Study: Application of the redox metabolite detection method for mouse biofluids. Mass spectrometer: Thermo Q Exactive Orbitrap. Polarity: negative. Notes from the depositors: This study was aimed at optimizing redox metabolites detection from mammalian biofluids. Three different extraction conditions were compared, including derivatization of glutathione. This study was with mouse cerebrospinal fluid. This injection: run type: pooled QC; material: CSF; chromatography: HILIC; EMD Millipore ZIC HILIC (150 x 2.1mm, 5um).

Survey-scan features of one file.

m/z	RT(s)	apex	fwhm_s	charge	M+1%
176.028	1221	2.4e4	12	-	-
306.986	1221	2.3e4	8	-	-
213.143	1221	2.0e4	23	-	-
223.077	1224	2.5e4	6	-	-
156.908	1224	2.3e4	29	-	-
182.931	1226	4.7e4	41	-	-
270.893	1226	3.7e4	33	-	-
262.878	1226	2.3e4	5	-	-
222.885	1226	2.2e4	6	-	-
134.047	1226	2.0e4	23	-	-
251.947	1226	1.9e4	7	-	-
138.942	1227	1.2e5	18	-	-
366.845	1227	7.4e4	34	-	-
118.958	1227	2.9e4	29	-	-
95.986	1227	2.4e4	20	-	-
108.022	1227	2.0e4	30	-	-
208.954	1227	1.8e4	9	-	-
410.825	1229	3.3e4	23	-	-
382.818	1229	2.7e4	27	-	-
108.045	1229	2.0e4	18	-	-
220.887	1230	1.6e5	26	-	-
260.880	1230	1.2e5	29	-	-
156.952	1230	6.5e4	29	-	-
282.903	1230	3.6e4	36	-	-
210.926	1230	2.9e4	35	-	-
250.919	1230	2.8e4	22	-	-
163.113	1230	1.9e4	14	-	-
94.030	1230	1.9e4	41	-	-
160.949	1232	5.2e4	36	-	-
200.942	1232	4.4e4	41	-	-
206.911	1232	3.4e4	42	-	-
426.799	1232	2.1e4	21	-	-
448.789	1233	2.8e4	6	-	-
72.970	1233	8.4e4	33	-	-
178.934	1233	5.2e4	47	-	-
332.867	1235	3.4e4	21	-	-
310.886	1235	2.8e4	9	-	-
370.853	1235	2.2e4	8	-	-
141.056	1235	2.0e4	29	-	-
298.878	1235	1.9e4	10	-	-
326.852	1236	9.0e4	35	-	-
216.931	1236	2.5e4	21	-	-
276.854	1236	2.3e4	21	-	-
342.826	1238	2.9e4	20	-	-
143.035	1238	1.8e4	26	-	-
238.889	1239	7.0e4	35	-	-
332.063	1239	4.4e4	4	-	-
360.827	1239	2.7e4	3	-	-
221.182	1239	2.5e4	13	-	-
304.861	1239	1.9e4	12	-	-
306.986	1241	3.2e4	5	-	-
257.981	1241	2.1e4	5	-	-
292.875	1241	2.0e4	9	-	-
236.174	1241	1.8e4	5	-	-
96.977	1247	5.0e4	6	-	-
394.965	1248	2.6e5	6	1	20
388.867	1248	1.8e4	5	-	-
392.835	1251	2.9e4	9	-	-
96.977	1254	4.9e4	6	-	-
220.147	1254	3.5e4	6	-	-
96.985	1254	1.9e4	9	-	-
